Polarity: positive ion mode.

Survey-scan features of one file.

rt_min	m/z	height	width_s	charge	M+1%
17.04	498.501	2.4e1	10	-	-
17.05	562.538	4.2e1	4	-	-
17.05	672.643	3.8e1	6	-	-
17.05	589.534	3.6e1	4	-	-
17.05	102.128	3.5e1	25	-	-
17.05	647.638	3.5e1	12	-	-
17.05	571.483	2.5e1	4	-	-
17.05	545.359	1.1e1	3	-	-
17.06	658.633	5.1e1	5	-	-
17.06	537.515	3.5e1	3	-	-
17.06	625.644	3.2e1	16	-	-
17.06	639.650	3.0e1	6	-	-
17.06	599.512	2.9e1	6	-	-
17.06	362.922	2.9e1	5	-	-
17.06	533.489	2.2e1	4	-	-
17.06	597.502	1.7e1	3	-	-
17.06	509.484	1.6e1	4	-	-
17.06	229.142	3.9e1	11	-	-
17.06	575.529	3.6e1	11	-	-
17.06	643.598	3.2e1	7	-	-
17.06	615.554	3.2e1	3	-	-
17.06	689.663	3.2e1	5	-	-
17.06	584.506	2.6e1	5	-	-
17.06	541.560	2.4e1	5	-	-
17.06	236.980	1.7e1	7	-	-
17.06	559.382	1.6e1	2	-	-
17.07	637.641	5.5e1	18	-	-
17.07	522.504	3.9e1	13	-	-
17.07	600.544	3.5e1	7	-	-
17.07	716.694	2.9e1	8	-	-
17.07	601.544	2.8e1	6	-	-
17.07	518.473	1.9e1	5	-	-
17.07	625.531	1.6e1	4	-	-
17.08	524.515	4.6e1	6	-	-
17.08	401.942	3.1e1	4	-	-
17.08	506.470	2.3e1	7	-	-
17.08	558.501	2.0e1	9	-	-
17.08	745.751	1.4e1	9	-	-
17.08	493.458	1.3e1	4	-	-
17.08	576.916	1.1e1	5	-	-
17.09	859.611	5.5e1	11	1	44
17.09	565.542	4.7e1	5	-	-
17.09	605.573	4.6e1	4	-	-
17.09	609.606	4.4e1	5	-	-
17.09	633.609	4.3e1	7	-	-
17.09	534.495	4.1e1	7	-	-
17.09	702.693	3.8e1	5	-	-
17.09	512.520	3.3e1	4	-	-
17.09	691.689	3.1e1	4	-	-
17.09	555.569	2.6e1	4	-	-
17.09	585.513	2.4e1	4	-	-
17.09	748.547	2.2e1	4	-	-
17.09	542.574	2.1e1	3	-	-
17.09	583.488	1.9e1	5	-	-
17.09	124.088	1.3e1	6	-	-
17.10	273.168	5.4e1	31	-	-
17.10	642.594	4.4e1	7	-	-
17.10	443.323	4.4e1	5	-	-
17.10	645.615	3.2e1	4	-	-
17.10	665.689	3.1e1	5	-	-
17.10	561.511	2.9e1	10	-	-
17.10	575.404	2.8e1	4	-	-
17.10	732.754	2.7e1	6	-	-
17.10	479.429	1.2e1	3	-	-
17.11	694.505	4.8e1	5	-	-
17.11	635.628	4.5e1	12	-	-
17.11	586.546	3.8e1	5	-	-
17.11	597.620	3.5e1	6	-	-
17.11	399.308	3.1e1	8	-	-
17.11	584.609	2.8e1	4	-	-
17.11	1104.743	2.7e1	3	-	-
17.11	756.737	1.5e1	4	-	-
17.11	112.083	1.0e1	7	-	-
17.12	664.463	4.9e1	4	-	-
17.12	524.522	4.0e1	4	-	-
17.12	679.702	3.8e1	9	-	-
17.12	549.506	3.5e1	9	-	-
17.12	670.638	3.4e1	9	-	-
17.12	716.705	3.1e1	7	-	-
17.12	494.476	3.1e1	11	-	-
17.12	102.092	2.2e1	12	-	-
17.12	680.486	2.0e1	7	-	-
17.12	701.416	1.5e1	3	-	-
17.12	171.149	1.1e1	2	-	-
17.12	638.651	4.8e1	5	-	-
17.12	469.925	4.6e1	7	-	-
17.12	525.507	3.0e1	5	-	-
17.12	102.129	2.8e1	4	-	-
17.12	559.497	2.5e1	5	-	-
17.12	741.870	2.1e1	8	-	-
17.12	355.288	2.1e1	10	-	-
17.12	197.978	2.0e1	7	-	-
17.12	760.768	1.7e1	3	-	-
17.12	738.667	1.4e1	4	-	-
17.13	688.672	5.2e1	14	-	-
17.13	628.580	4.9e1	12	-	-
17.13	666.689	4.8e1	5	-	-
17.13	617.580	3.9e1	3	-	-
17.13	591.569	3.9e1	4	-	-
17.13	547.492	2.8e1	8	-	-
17.13	599.526	2.6e1	4	-	-
17.13	259.154	2.4e1	7	-	-
17.13	732.730	2.4e1	3	-	-
17.13	525.519	2.3e1	6	-	-
17.13	480.449	2.3e1	7	-	-
17.13	710.650	2.0e1	7	-	-
17.13	699.215	1.8e1	5	-	-
17.13	685.630	1.7e1	5	-	-
17.14	595.595	5.2e1	17	-	-
17.14	678.684	5.1e1	8	-	-
17.14	572.512	3.6e1	7	-	-
17.14	535.498	3.3e1	11	-	-
17.14	520.493	3.0e1	9	-	-
17.14	685.209	2.6e1	6	-	-
17.14	484.487	2.4e1	7	-	-
17.14	485.357	2.2e1	9	-	-
17.14	511.511	1.9e1	4	-	-
17.14	170.100	1.1e1	3	-	-
17.15	229.145	4.9e1	6	-	-
17.15	680.702	4.3e1	3	-	-
17.15	563.532	4.3e1	5	-	-
17.15	586.533	3.7e1	7	-	-
17.15	569.573	3.4e1	12	-	-
17.15	570.595	3.4e1	5	-	-
17.15	686.201	2.6e1	3	-	-
17.15	557.488	2.3e1	3	-	-
17.15	687.671	2.2e1	5	-	-
17.15	731.722	2.0e1	7	-	-
17.15	197.972	1.7e1	5	-	-
17.15	406.328	1.1e1	3	-	-
17.15	906.825	1.0e1	5	-	-
17.16	690.682	5.5e1	5	-	-
17.16	526.533	4.6e1	17	-	-
17.16	677.670	4.4e1	4	-	-
17.16	684.195	3.9e1	4	-	-
17.16	612.538	3.5e1	4	-	-
17.16	670.623	3.1e1	4	-	-
17.16	698.221	3.0e1	6	-	-
17.16	215.124	2.9e1	5	-	-
17.16	861.639	1.6e1	3	-	-
17.16	497.492	1.5e1	7	-	-
17.17	420.319	5.2e1	9	-	-
17.17	553.543	4.9e1	3	-	-
17.17	304.977	3.6e1	3	-	-
17.17	661.648	3.4e1	11	-	-
17.17	645.615	3.1e1	9	-	-
17.17	573.515	2.8e1	4	-	-
17.17	365.887	1.7e1	6	-	-
17.17	637.844	1.2e1	6	-	-
17.17	136.024	1.1e1	3	-	-
17.17	401.937	3.3e1	6	-	-
17.17	629.583	3.1e1	5	-	-
17.17	605.898	2.8e1	11	-	-
17.17	639.544	1.6e1	3	-	-
17.17	687.207	1.1e1	8	-	-
17.18	588.548	5.7e1	20	-	-
17.18	686.657	4.6e1	12	-	-
17.18	587.523	4.0e1	21	-	-
17.18	726.692	2.1e1	2	-	-
17.18	644.908	1.9e1	10	-	-
17.19	612.646	2.2e1	5	-	-
17.19	559.506	2.1e1	4	-	-
17.19	607.411	2.0e1	5	-	-
17.19	619.427	1.9e1	4	-	-
17.19	527.527	1.8e1	4	-	-
17.19	583.471	1.8e1	3	-	-
17.20	579.572	5.1e1	4	-	-
17.20	534.500	4.8e1	9	-	-
17.20	672.651	4.7e1	6	-	-
17.20	567.572	3.9e1	2	-	-
17.20	182.190	3.2e1	18	-	-
17.20	539.540	3.2e1	6	-	-
17.20	679.690	3.1e1	6	-	-
17.20	561.522	2.6e1	6	-	-
17.20	860.627	2.4e1	5	-	-
17.20	691.697	2.3e1	6	-	-
17.20	492.469	1.5e1	4	-	-
17.20	689.159	1.4e1	6	-	-
17.20	136.017	1.2e1	4	-	-
17.21	487.361	4.8e1	16	-	-
17.21	603.560	4.5e1	6	-	-
17.21	600.549	4.3e1	11	-	-
17.21	639.654	3.5e1	4	-	-
17.21	627.562	3.1e1	7	-	-
17.21	575.411	2.9e1	18	-	-
17.21	669.607	2.6e1	8	-	-
17.21	466.429	2.0e1	7	-	-
17.21	507.467	1.6e1	5	-	-
17.21	831.595	1.4e1	6	-	-
17.21	647.433	1.0e1	3	-	-
17.22	607.597	4.8e1	30	-	-
17.22	597.621	3.4e1	8	-	-
17.22	625.657	3.0e1	7	-	-
17.22	712.674	2.7e1	3	-	-
17.22	545.477	2.5e1	8	-	-
17.22	478.431	1.4e1	4	-	-
17.22	841.802	1.4e1	3	-	-
17.22	470.473	1.1e1	5	-	-
17.23	658.620	5.5e1	10	-	-
17.23	487.370	4.3e1	11	-	-
17.23	581.589	4.2e1	4	-	-
17.23	469.922	4.2e1	8	-	-
17.23	533.480	2.4e1	5	-	-
17.23	839.645	1.8e1	4	-	-
17.23	692.693	4.9e1	3	-	-
17.23	574.530	4.5e1	16	-	-
17.23	640.665	2.8e1	5	-	-
17.23	496.492	2.8e1	7	-	-
17.23	543.570	1.2e1	5	-	-
17.23	462.860	1.2e1	4	-	-
17.24	609.609	5.5e1	3	-	-
17.24	551.533	4.2e1	3	-	-
17.24	716.709	3.4e1	13	-	-
17.24	742.705	2.4e1	6	-	-
17.24	508.939	2.1e1	13	-	-
17.24	484.473	2.1e1	5	-	-
17.24	766.728	1.6e1	3	-	-
17.25	562.527	5.6e1	6	-	-
17.25	706.713	5.2e1	8	-	-
17.25	567.566	5.1e1	5	-	-
17.25	560.520	4.2e1	18	-	-
17.25	633.606	4.0e1	5	-	-
17.25	571.494	2.5e1	4	-	-
17.25	518.477	2.0e1	4	-	-
17.25	721.734	2.0e1	7	-	-
17.25	186.151	1.8e1	6	-	-
17.25	492.456	1.8e1	5	-	-
17.25	505.446	1.8e1	4	-	-
17.25	339.350	1.7e1	7	-	-
17.25	758.740	1.4e1	5	-	-
17.26	614.562	4.6e1	26	-	-
17.26	647.629	4.4e1	11	-	-
17.26	700.671	3.7e1	14	-	-
17.26	732.739	3.1e1	8	-	-
17.26	631.604	2.8e1	3	-	-
17.26	482.469	1.7e1	3	-	-
17.27	603.569	4.1e1	5	-	-
17.27	617.577	3.7e1	3	-	-
17.27	570.604	3.6e1	4	-	-
17.27	531.394	3.3e1	8	-	-
17.27	498.497	2.9e1	4	-	-
17.27	613.532	2.9e1	5	-	-
17.27	703.683	2.7e1	5	-	-
17.27	525.523	2.2e1	3	-	-
17.27	197.973	2.1e1	2	-	-
17.27	707.733	1.7e1	5	-	-
17.27	529.544	1.2e1	6	-	-
17.28	602.569	5.6e1	7	-	-
17.28	621.614	5.1e1	38	-	-
17.28	362.928	4.5e1	21	-	-
17.28	526.528	4.2e1	8	-	-
17.28	565.544	4.2e1	6	-	-
17.28	691.679	4.2e1	7	-	-
17.28	572.517	3.8e1	4	-	-
17.28	728.724	3.6e1	4	-	-
17.28	566.892	3.4e1	4	-	-
17.28	547.500	2.9e1	8	-	-
17.28	734.767	2.7e1	6	-	-
17.28	511.508	1.9e1	4	-	-
17.28	365.881	1.4e1	4	-	-
17.28	173.082	1.3e1	3	-	-
17.28	658.629	5.2e1	5	-	-
17.28	678.681	5.1e1	3	-	-
17.28	560.510	4.4e1	12	-	-
17.28	718.713	3.8e1	10	-	-
17.28	586.525	3.7e1	5	-	-
17.28	422.338	3.3e1	12	-	-
17.28	512.512	3.3e1	12	-	-
17.28	355.281	3.2e1	9	-	-
17.28	559.494	3.2e1	7	-	-
17.28	714.685	3.1e1	5	-	-
17.28	427.301	2.3e1	12	-	-
17.29	633.615	4.4e1	19	-	-
17.29	215.128	3.6e1	9	-	-
17.29	654.585	2.7e1	8	-	-
17.29	504.456	1.9e1	5	-	-
17.29	186.146	1.7e1	7	-	-
17.29	543.465	1.3e1	8	-	-
17.30	605.581	5.3e1	6	-	-
17.30	615.562	3.7e1	2	-	-
17.30	670.620	3.5e1	4	-	-
17.30	720.726	3.3e1	5	-	-
17.30	584.607	3.0e1	3	-	-
17.30	696.630	2.6e1	7	-	-
17.30	542.559	2.5e1	10	-	-
17.30	770.849	2.0e1	5	-	-
17.30	331.212	1.9e1	3	-	-
17.30	569.852	1.8e1	7	-	-
17.30	526.422	1.7e1	5	-	-
17.31	704.699	5.5e1	12	-	-
17.31	581.581	4.9e1	12	-	-
17.31	575.531	4.3e1	8	-	-
17.31	591.561	3.9e1	6	-	-
17.31	612.602	3.9e1	4	-	-
17.31	631.586	3.6e1	3	-	-
17.31	571.475	3.0e1	3	-	-
17.31	528.553	2.5e1	6	-	-
17.31	742.731	1.6e1	4	-	-
17.31	320.868	1.1e1	4	-	-
17.32	702.680	5.3e1	5	-	-
17.32	609.607	4.9e1	4	-	-
17.32	510.499	4.7e1	14	-	-
17.32	677.677	3.7e1	10	-	-
17.32	667.694	3.6e1	6	-	-
17.32	572.526	3.2e1	5	-	-
17.32	471.332	2.3e1	8	-	-
17.32	611.507	2.1e1	8	-	-
17.32	527.532	1.8e1	2	-	-
17.32	576.923	1.2e1	4	-	-
17.33	623.633	5.4e1	18	-	-
17.33	526.538	5.2e1	4	-	-
17.33	510.506	3.7e1	5	-	-
17.33	659.634	2.8e1	16	-	-
17.33	971.217	1.0e1	5	-	-
17.34	197.977	2.2e1	4	-	-
17.34	511.496	1.8e1	5	-	-
17.34	649.646	4.7e1	21	-	-
17.34	628.583	3.9e1	5	-	-
17.34	645.623	3.0e1	5	-	-
17.34	537.912	2.7e1	10	-	-
17.34	726.672	2.0e1	4	-	-
17.34	729.736	1.6e1	4	-	-
17.34	365.892	1.5e1	5	-	-
17.35	656.606	4.3e1	8	-	-
17.35	522.494	3.6e1	5	-	-
17.35	561.505	3.2e1	3	-	-
17.35	673.643	2.9e1	5	-	-
17.35	634.879	2.5e1	9	-	-
17.35	616.472	2.5e1	6	-	-
17.35	685.632	2.3e1	7	-	-
17.35	518.469	2.2e1	4	-	-
17.35	521.484	1.9e1	5	-	-
17.35	490.431	1.3e1	6	-	-
17.35	571.599	1.1e1	4	-	-
17.36	642.592	4.4e1	8	-	-
17.36	551.524	4.4e1	8	-	-
17.36	673.887	2.1e1	8	-	-
17.37	623.452	5.0e1	4	-	-
17.37	603.559	4.6e1	15	-	-
17.37	326.877	2.6e1	15	-	-
17.37	627.559	2.5e1	6	-	-
17.37	124.086	1.7e1	14	-	-
17.37	500.515	1.6e1	5	-	-
17.38	702.684	4.6e1	4	-	-
17.38	625.646	4.1e1	17	-	-
17.38	601.540	3.8e1	18	-	-
17.38	455.315	3.7e1	18	-	-
17.38	675.661	3.6e1	9	-	-
17.38	547.491	3.0e1	5	-	-
17.38	696.647	2.7e1	4	-	-
17.38	712.675	2.4e1	9	-	-
17.38	495.463	1.2e1	3	-	-
17.38	637.410	1.2e1	4	-	-
17.39	553.552	5.6e1	15	-	-
17.39	678.681	5.5e1	4	-	-
17.39	362.932	4.4e1	5	-	-
17.39	589.545	4.1e1	10	-	-
17.39	599.521	3.3e1	10	-	-
17.39	520.487	2.9e1	6	-	-
17.39	539.533	2.9e1	4	-	-
17.39	561.514	2.8e1	14	-	-
17.39	639.668	2.8e1	7	-	-
17.39	433.334	2.1e1	4	-	-
17.39	720.737	2.0e1	3	-	-
17.39	257.134	1.6e1	8	-	-
17.39	760.751	1.6e1	8	-	-
17.39	743.714	1.3e1	3	-	-
17.39	501.871	1.1e1	6	-	-
17.39	595.594	5.2e1	15	-	-
17.39	688.675	5.2e1	11	-	-
17.39	419.318	3.8e1	4	-	-
17.39	581.589	3.8e1	4	-	-
17.39	597.613	3.7e1	10	-	-
17.39	584.507	2.5e1	7	-	-
17.39	663.464	2.1e1	5	-	-
17.39	644.900	1.1e1	5	-	-
17.40	560.520	4.4e1	10	-	-
17.40	421.326	4.3e1	7	-	-
17.40	611.630	4.1e1	13	-	-
17.40	687.662	3.5e1	4	-	-
17.40	659.621	3.4e1	4	-	-
17.40	663.657	3.3e1	3	-	-
17.40	645.604	3.3e1	6	-	-
17.40	531.469	2.1e1	4	-	-
17.40	466.437	1.6e1	10	-	-
17.40	977.772	1.3e1	8	-	-
17.41	546.498	4.3e1	28	-	-
17.41	706.721	4.2e1	6	-	-
17.41	598.616	3.7e1	6	-	-
17.41	575.538	3.6e1	8	-	-
17.41	508.486	3.4e1	10	-	-
17.41	619.442	2.9e1	4	-	-
17.41	197.974	2.3e1	4	-	-
17.41	519.472	2.2e1	7	-	-
17.41	521.494	2.0e1	6	-	-
17.41	492.452	1.7e1	4	-	-
17.41	543.452	1.7e1	4	-	-
17.41	470.482	1.4e1	5	-	-
17.41	752.690	1.3e1	8	-	-
17.42	401.931	4.0e1	5	-	-
